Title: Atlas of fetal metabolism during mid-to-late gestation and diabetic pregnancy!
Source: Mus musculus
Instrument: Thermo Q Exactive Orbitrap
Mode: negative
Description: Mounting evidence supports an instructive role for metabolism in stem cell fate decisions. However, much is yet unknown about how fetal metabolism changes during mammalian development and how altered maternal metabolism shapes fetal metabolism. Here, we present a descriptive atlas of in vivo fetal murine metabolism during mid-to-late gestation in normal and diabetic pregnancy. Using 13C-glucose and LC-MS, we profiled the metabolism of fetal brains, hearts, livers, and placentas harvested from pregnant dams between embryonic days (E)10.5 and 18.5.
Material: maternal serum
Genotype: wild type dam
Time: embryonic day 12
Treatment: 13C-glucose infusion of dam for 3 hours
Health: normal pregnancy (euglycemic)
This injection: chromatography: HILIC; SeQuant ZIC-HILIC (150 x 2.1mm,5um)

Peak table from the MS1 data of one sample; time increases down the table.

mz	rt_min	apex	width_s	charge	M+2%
488.1460	8.14	2.0e5	16	-	-
941.1688	8.14	1.8e5	12	1	50
252.0171	8.14	1.7e5	16	-	-
177.0389	8.14	1.5e5	19	-	-
131.0332	8.14	1.2e5	25	-	-
103.9973	8.14	1.1e5	71	-	-
166.0274	8.14	1.1e5	16	-	-
144.0048	8.14	1.1e5	35	-	-
633.1729	8.14	8.3e4	64	-	-
182.9537	8.14	8.1e4	12	-	-
160.0598	8.19	2.5e5	19	-	-
649.0918	8.19	1.6e5	9	-	-
130.0492	8.19	1.1e5	16	-	-
524.1375	8.19	5.7e4	13	-	-
90.0261	8.19	5.7e4	55	-	-
186.0391	8.19	5.2e4	13	-	-
93.0329	8.19	4.7e4	83	-	-
157.0489	8.19	4.3e4	58	-	-
166.0207	8.24	4.2e5	25	2	-
607.1292	8.24	3.2e5	18	1	-
667.0536	8.24	1.6e5	15	1	72
170.9953	8.24	1.6e5	89	-	-
115.0384	8.24	1.2e5	22	-	-
150.0382	8.24	1.0e5	38	-	-
182.9711	8.24	8.9e4	83	-	-
256.2352	8.24	6.7e4	86	-	-
133.0319	8.24	6.0e4	15	-	-
259.0924	8.24	5.4e4	15	-	-
162.0472	8.24	4.9e4	18	-	-
257.0350	8.24	4.4e4	18	-	-
78.7606	8.24	3.1e4	13	-	-
689.0349	8.24	2.9e4	12	-	-
177.9910	8.29	3.9e5	18	-	-
275.0452	8.29	1.0e5	25	-	-
176.4951	8.29	9.6e4	18	-	-
286.0013	8.29	6.7e4	18	-	-
683.0315	8.29	5.8e4	15	1	48
289.9939	8.29	4.5e4	22	-	-
284.2662	8.29	3.9e4	77	-	-
152.0450	8.29	3.5e4	38	-	-
184.9885	8.29	3.4e4	16	-	-
96.0075	8.29	3.4e4	80	-	-
254.0328	8.29	2.9e4	15	-	-
127.0748	8.29	2.2e4	48	-	-
439.0366	8.29	2.2e4	16	-	-
558.0615	8.34	1.8e5	19	1	-
209.0113	8.34	7.5e4	22	-	-
374.9765	8.34	7.1e4	15	-	-
341.1075	8.34	6.5e4	28	-	-
263.0088	8.34	6.5e4	15	-	-
376.9736	8.34	5.9e4	15	-	-
483.1078	8.34	5.1e4	22	-	-
191.0485	8.34	4.8e4	19	-	-
516.1116	8.34	4.2e4	16	-	-
182.9452	8.34	3.4e4	26	-	-
158.1252	8.34	2.0e4	77	-	-
274.1034	8.39	4.8e5	16	1	18
363.0319	8.39	3.2e5	16	-	-
463.0951	8.39	2.9e5	16	-	-
381.0423	8.39	2.5e5	16	1	-
80.9731	8.39	1.3e5	19	-	-
373.0635	8.39	1.2e5	16	-	-
182.9541	8.39	8.3e4	39	-	-
96.9756	8.39	7.8e4	71	-	-
174.0149	8.39	6.7e4	16	-	-
192.9867	8.39	4.4e4	16	-	-
248.9824	8.39	4.4e4	13	-	-
405.0895	8.39	4.3e4	13	-	-
134.0347	8.39	3.2e4	32	-	-
255.0461	8.44	2.9e5	22	1	15
112.0387	8.44	2.0e5	19	1	-
190.0164	8.44	1.5e5	22	-	-
662.0589	8.44	6.0e4	28	1	-
197.0384	8.44	5.9e4	29	-	-
425.1030	8.44	4.6e4	12	-	-
678.0362	8.44	4.6e4	16	-	-
365.0353	8.44	4.5e4	12	-	-
175.0145	8.44	4.5e4	16	-	-
285.9881	8.44	4.2e4	16	-	-
115.0488	8.44	3.9e4	19	-	-
385.0621	8.44	3.5e4	22	-	-
260.0222	8.44	3.3e4	19	-	-
116.0700	8.44	3.2e4	80	-	-
547.1357	8.44	3.1e4	22	-	-
129.0126	8.44	2.2e4	19	-	-
501.1187	8.44	2.0e4	16	-	-
160.9477	8.44	1.6e4	43	-	-
111.0071	8.50	3.5e5	29	-	-
313.0028	8.50	1.6e5	29	-	-
194.0283	8.50	1.5e5	32	-	-
294.9920	8.50	1.4e5	32	-	-
369.9807	8.50	1.0e5	16	-	-
368.9833	8.50	9.5e4	16	-	-
255.0583	8.50	6.8e4	19	-	-
212.0390	8.50	6.5e4	26	-	-
346.0542	8.50	5.7e4	16	-	-
337.0398	8.50	5.1e4	26	-	-
83.0123	8.50	5.1e4	38	-	-
661.0598	8.50	5.0e4	16	-	-
427.0512	8.50	4.6e4	13	-	-
422.0760	8.50	4.4e4	16	-	-
409.0410	8.50	4.3e4	19	-	-
293.9962	8.50	4.0e4	29	-	-
312.0066	8.50	3.8e4	29	-	-
217.0146	8.50	3.7e4	22	-	-
355.0501	8.50	3.7e4	22	-	-
386.0544	8.50	3.2e4	13	-	-
143.0696	8.50	2.9e4	83	-	-
450.9459	8.50	2.8e4	16	-	-
217.0450	8.50	2.7e4	19	-	-
407.0751	8.50	2.6e4	13	-	-
87.0071	8.55	4.2e5	32	1	-
390.9796	8.55	2.4e5	26	1	-
165.0388	8.55	2.0e5	35	-	-
166.0129	8.55	1.8e5	20	-	-
85.0279	8.55	1.8e5	35	-	-
372.9688	8.55	1.4e5	32	1	-
99.0071	8.55	1.2e5	38	-	-
323.0270	8.55	8.4e4	16	-	-
389.9834	8.55	6.1e4	29	-	-
122.0230	8.55	5.8e4	20	-	-
448.0021	8.55	5.6e4	16	-	-
191.0882	8.55	4.9e4	19	-	-
191.0452	8.55	4.8e4	20	-	-
147.0753	8.55	4.5e4	29	-	-
191.0273	8.55	4.5e4	20	-	-
505.0775	8.55	4.1e4	32	-	-
130.9970	8.55	3.9e4	29	-	-
147.0221	8.55	3.6e4	16	-	-
94.9909	8.55	3.4e4	32	-	-
120.0108	8.55	3.4e4	38	-	-
208.0450	8.55	3.3e4	29	-	-
208.9959	8.55	2.8e4	20	-	-
408.9900	8.55	2.0e4	20	-	-
208.9489	8.55	1.8e4	13	-	-
210.0271	8.61	3.3e5	16	-	-
135.0282	8.61	1.8e5	45	1	-
382.9938	8.61	1.2e5	26	-	-
361.0161	8.61	1.1e5	13	-	-
175.0232	8.61	9.9e4	20	-	-
379.0265	8.61	7.0e4	13	-	-
258.0372	8.61	6.6e4	16	-	-
152.9788	8.61	6.6e4	23	-	-
461.0789	8.61	5.7e4	13	-	-
184.9663	8.61	4.9e4	26	-	-
190.9484	8.61	4.7e4	29	-	-
468.9565	8.61	4.7e4	26	1	-
371.9725	8.61	4.4e4	29	-	-
521.0545	8.61	4.1e4	26	-	-
606.0711	8.61	4.0e4	13	-	-
213.0002	8.61	3.9e4	23	-	-
174.0503	8.61	3.7e4	13	-	-
129.0017	8.61	3.6e4	26	-	-
178.0334	8.61	3.5e4	16	-	-
545.1735	8.61	3.4e4	20	-	-
166.0496	8.61	2.9e4	80	-	-
128.9790	8.61	2.9e4	26	-	-
293.0113	8.61	2.9e4	13	-	-
161.0074	8.61	2.6e4	23	-	-
563.1835	8.61	2.4e4	20	-	-
103.0132	8.61	2.3e4	77	-	-
164.9534	8.61	2.0e4	61	-	-
353.1476	8.66	2.4e5	27	-	-
168.9892	8.66	1.8e5	16	-	-
364.9832	8.66	1.3e5	26	-	-
260.9918	8.66	1.1e5	13	-	-
185.0747	8.66	1.0e5	27	-	-
73.0279	8.66	7.4e4	80	-	-
251.0025	8.66	7.0e4	13	-	-
328.9795	8.66	6.7e4	13	-	-
253.0488	8.66	6.3e4	17	-	-
146.9811	8.66	4.9e4	32	-	-
171.9991	8.66	4.5e4	16	-	-
168.0484	8.66	4.2e4	86	-	-
352.1442	8.66	4.0e4	27	-	-
129.9915	8.66	3.7e4	13	-	-
171.0396	8.66	3.3e4	16	-	-
310.9986	8.66	3.2e4	27	-	-
147.0493	8.66	3.2e4	20	-	-
105.0362	8.66	3.0e4	36	-	-
442.9601	8.66	2.5e4	23	-	-
366.9843	8.66	2.4e4	17	-	-
192.9714	8.66	2.4e4	13	-	-
94.9544	8.66	2.4e4	74	-	-
335.1371	8.66	2.1e4	20	-	-
284.9726	8.66	1.9e4	13	-	-
193.0703	8.66	1.5e4	33	-	-
94.9758	8.66	1.4e4	23	-	-
100.9840	8.72	2.8e5	86	-	-
172.9563	8.72	1.4e5	30	-	-
122.9659	8.72	7.1e4	23	-	-
467.9557	8.72	6.8e4	27	-	-
115.0019	8.72	6.1e4	13	-	-
431.0202	8.72	5.0e4	20	-	-
167.0560	8.72	5.0e4	86	-	-
172.0235	8.72	4.0e4	36	-	-
144.9738	8.72	4.0e4	80	-	-
258.9197	8.72	3.7e4	23	-	-
223.0444	8.72	3.5e4	13	-	-
375.1294	8.72	3.4e4	17	-	-
94.9913	8.72	3.3e4	48	-	-
167.0641	8.72	3.3e4	42	-	-
259.0119	8.72	3.3e4	30	-	-
336.8968	8.72	3.2e4	20	-	-
250.0355	8.72	3.1e4	23	-	-
189.0027	8.72	2.9e4	13	-	-
757.9996	8.72	2.8e4	20	-	-
540.1153	8.72	2.6e4	20	-	-
204.9118	8.72	2.3e4	13	-	-
154.9457	8.72	2.2e4	13	-	-
298.9122	8.72	2.1e4	13	-	-
140.9764	8.72	2.1e4	17	-	-
159.0646	8.72	2.0e4	68	-	-
173.9560	8.72	1.9e4	17	-	-
468.9787	8.72	1.7e4	13	-	-
163.0597	8.72	1.4e4	20	-	-
398.1284	8.77	2.5e5	17	1	-
351.0108	8.77	2.4e5	23	-	-
307.1498	8.77	1.7e5	20	1	18
234.0606	8.77	8.9e4	13	-	-
116.0336	8.77	8.1e4	20	-	-
184.9664	8.77	5.6e4	45	-	-
665.0695	8.77	5.4e4	17	-	-
198.9528	8.77	4.7e4	39	-	-
375.0253	8.77	4.3e4	20	-	-
313.1699	8.77	3.9e4	20	-	-
391.0023	8.77	3.8e4	17	-	-
399.0218	8.77	3.7e4	23	-	-
206.0452	8.77	3.4e4	20	-	-
188.9378	8.77	3.4e4	17	-	-
276.9305	8.77	3.1e4	20	-	-
649.0916	8.77	3.0e4	17	-	-
337.0309	8.77	2.7e4	17	-	-
430.9858	8.77	2.7e4	17	-	-
406.9003	8.77	2.3e4	13	-	-
166.9557	8.77	2.1e4	23	-	-
659.0648	8.77	1.7e4	13	-	-
220.9349	8.77	1.4e4	13	-	-
144.9932	8.83	8.5e4	13	-	-
145.0062	8.83	6.9e4	13	-	-
239.0330	8.83	6.6e4	13	-	-
116.9579	8.83	5.2e4	80	-	-
182.9291	8.83	3.9e4	45	-	-
181.0160	8.83	2.7e4	13	-	-
329.0493	8.83	1.4e4	17	-	-
170.0807	8.83	1.4e4	26	-	-
102.0261	8.88	4.2e5	17	-	-
148.0226	8.88	2.5e5	17	-	-
103.0295	8.88	1.6e5	17	-	-
347.0380	8.88	7.7e4	17	-	-
196.0439	8.88	6.7e4	23	-	-
104.0328	8.88	4.3e4	13	-	-
199.0540	8.88	3.0e4	16	-	-
94.9890	8.88	2.6e4	77	-	-
100.0388	8.88	2.1e4	30	-	-
165.0121	8.88	1.5e4	33	-	-
174.9453	8.94	3.0e5	39	-	-
221.0587	8.94	1.8e5	16	-	-
449.0247	8.94	1.4e5	10	-	-
274.1397	8.94	9.8e4	13	-	-
237.9874	8.94	9.3e4	13	-	-
525.9393	8.94	9.2e4	38	-	-
433.0089	8.94	7.5e4	13	-	-
244.9633	8.94	6.3e4	83	-	-
333.0576	8.94	5.7e4	16	-	-
210.0063	8.94	4.1e4	16	-	-
335.0462	8.94	3.4e4	13	-	-
272.9227	8.94	3.4e4	32	-	-
182.9807	8.94	3.4e4	23	-	-
428.0088	8.94	2.9e4	35	-	-
182.9484	8.94	2.8e4	42	-	-
157.0854	8.94	2.8e4	80	-	-
89.0411	8.94	2.5e4	80	-	-
91.0295	8.94	2.4e4	71	-	-
200.0018	8.94	1.5e4	33	-	-
254.9120	8.99	4.7e5	32	-	-
216.9269	8.99	2.6e5	35	-	-
96.9931	8.99	2.1e5	10	-	-
288.9956	8.99	1.3e5	16	-	-
307.0058	8.99	1.3e5	16	-	-
291.0115	8.99	9.6e4	13	-	-
96.9761	8.99	9.1e4	41	-	-
96.9417	8.99	9.1e4	26	-	-
195.0159	8.99	8.4e4	13	-	-
194.9953	8.99	8.3e4	16	-	-
96.9613	8.99	7.0e4	16	-	-
532.8399	8.99	5.4e4	19	-	-
146.0230	8.99	4.0e4	80	-	-
394.8443	8.99	3.7e4	22	-	-
406.0324	8.99	3.7e4	29	-	-
330.8779	8.99	3.6e4	29	-	-
182.9433	8.99	3.5e4	39	-	-
474.8100	8.99	2.8e4	16	-	-
255.9116	8.99	2.1e4	22	-	-
117.0540	8.99	2.0e4	51	-	-
135.9433	8.99	1.8e4	36	-	-
334.8780	9.04	4.5e5	19	-	-
414.8439	9.04	3.5e5	16	-	-
510.8570	9.04	2.4e5	16	-	-
294.9261	9.04	2.4e5	16	-	-
136.0221	9.04	2.0e5	9	-	-
586.8509	9.04	1.4e5	13	-	-
158.9236	9.04	1.4e5	13	-	-
432.8543	9.04	1.3e5	16	-	-
608.8355	9.04	1.3e5	16	-	-
308.0562	9.04	1.0e5	35	-	-
487.0347	9.04	9.1e4	19	-	-
392.9028	9.04	8.1e4	9	-	-
196.8932	9.04	7.7e4	16	-	-
236.9013	9.04	7.0e4	29	-	-
534.8016	9.04	6.9e4	19	-	-
624.7976	9.04	6.6e4	13	-	-
178.9385	9.04	5.9e4	16	-	-
112.9593	9.04	5.2e4	89	-	-
601.9855	9.04	5.0e4	19	-	-
804.7814	9.04	4.4e4	13	-	-
458.8506	9.04	3.5e4	19	-	-
139.0054	9.04	2.2e4	29	-	-
261.1486	9.04	2.0e4	26	-	-
314.9039	9.10	3.5e5	22	-	-
140.9157	9.10	3.2e5	16	-	-
96.9791	9.10	3.2e5	13	-	-
96.9936	9.10	2.8e5	13	-	-
96.9583	9.10	2.7e5	19	-	-
427.0050	9.10	2.4e5	42	-	-
96.9430	9.10	2.3e5	16	-	-
220.8823	9.10	1.5e5	13	-	-
412.8675	9.10	1.4e5	19	-	-
122.9052	9.10	1.3e5	16	-	-
510.8428	9.10	1.3e5	16	1	-
194.9172	9.10	1.2e5	13	-	-
238.8930	9.10	1.1e5	16	-	-
318.8589	9.10	1.0e5	13	-	-
277.0317	9.10	9.9e4	19	-	-
182.9549	9.10	8.9e4	64	-	-
352.8885	9.10	8.3e4	22	-	-
182.8986	9.10	8.1e4	83	-	-
706.8096	9.10	6.8e4	13	-	-
96.9721	9.10	6.6e4	16	-	-
720.9347	9.10	5.9e4	22	-	-
336.8692	9.10	5.8e4	13	-	-
293.0568	9.10	5.3e4	13	-	-
585.0108	9.10	4.3e4	13	-	-
96.9600	9.10	4.1e4	13	-	-
802.9341	9.10	3.9e4	19	-	-
78.9650	9.10	3.5e4	22	-	-
258.9906	9.10	3.5e4	16	-	-
818.9108	9.10	3.3e4	13	-	-
180.9505	9.10	3.2e4	32	-	-
167.0004	9.10	3.2e4	13	-	-
526.8292	9.10	3.0e4	13	-	-
78.9760	9.10	2.9e4	13	-	-
264.9508	9.10	2.7e4	19	-	-
249.1484	9.10	2.7e4	74	-	-
232.9782	9.10	2.6e4	16	-	-
190.0341	9.15	3.3e5	16	-	-
133.0277	9.15	2.2e5	13	-	-
510.9920	9.15	2.0e5	22	-	-
133.0067	9.15	2.0e5	9	-	-
261.0062	9.15	1.7e5	29	1	-
182.9951	9.15	1.7e5	16	-	-
163.0232	9.15	1.4e5	19	-	-
704.9571	9.15	1.2e5	22	1	17
238.9756	9.15	9.9e4	13	-	-
194.8715	9.15	8.0e4	19	-	-
133.0050	9.15	7.4e4	13	-	-
288.0113	9.15	7.1e4	13	-	-
133.0006	9.15	5.5e4	13	-	-
230.9956	9.15	5.4e4	22	-	-
504.0085	9.15	5.2e4	22	-	-
428.8544	9.15	5.1e4	22	-	-
356.9982	9.15	4.8e4	16	-	-
105.0176	9.15	3.9e4	35	-	-
413.0156	9.15	3.7e4	29	-	-
388.8571	9.15	3.1e4	29	-	-
552.7998	9.15	3.0e4	19	-	-
273.9781	9.15	2.4e4	13	-	-
177.0023	9.15	2.1e4	13	-	-
246.9603	9.15	2.1e4	65	-	-
299.0135	9.15	2.1e4	22	-	-
166.5225	9.15	1.9e4	45	-	-
325.1829	9.15	1.8e4	52	-	-
158.0806	9.15	1.5e4	29	-	-
230.9845	9.15	1.4e4	42	-	-
253.2163	9.15	1.3e4	32	-	-
230.9898	9.21	3.6e5	16	1	-
606.9805	9.21	2.1e5	29	1	19
71.0123	9.21	1.6e5	16	-	-
524.9813	9.21	1.2e5	32	-	-
96.9706	9.21	9.4e4	25	-	-
118.0120	9.21	9.0e4	16	-	-
96.9544	9.21	5.2e4	19	-	-
530.9515	9.21	4.8e4	32	-	-
137.0231	9.21	3.4e4	22	-	-
265.0412	9.21	2.8e4	19	-	-
824.9088	9.21	2.0e4	16	-	-
742.9132	9.21	1.6e4	22	-	-
132.9723	9.26	3.4e5	16	-	-
132.9942	9.26	1.3e5	19	-	-
259.0212	9.26	1.2e5	26	1	-
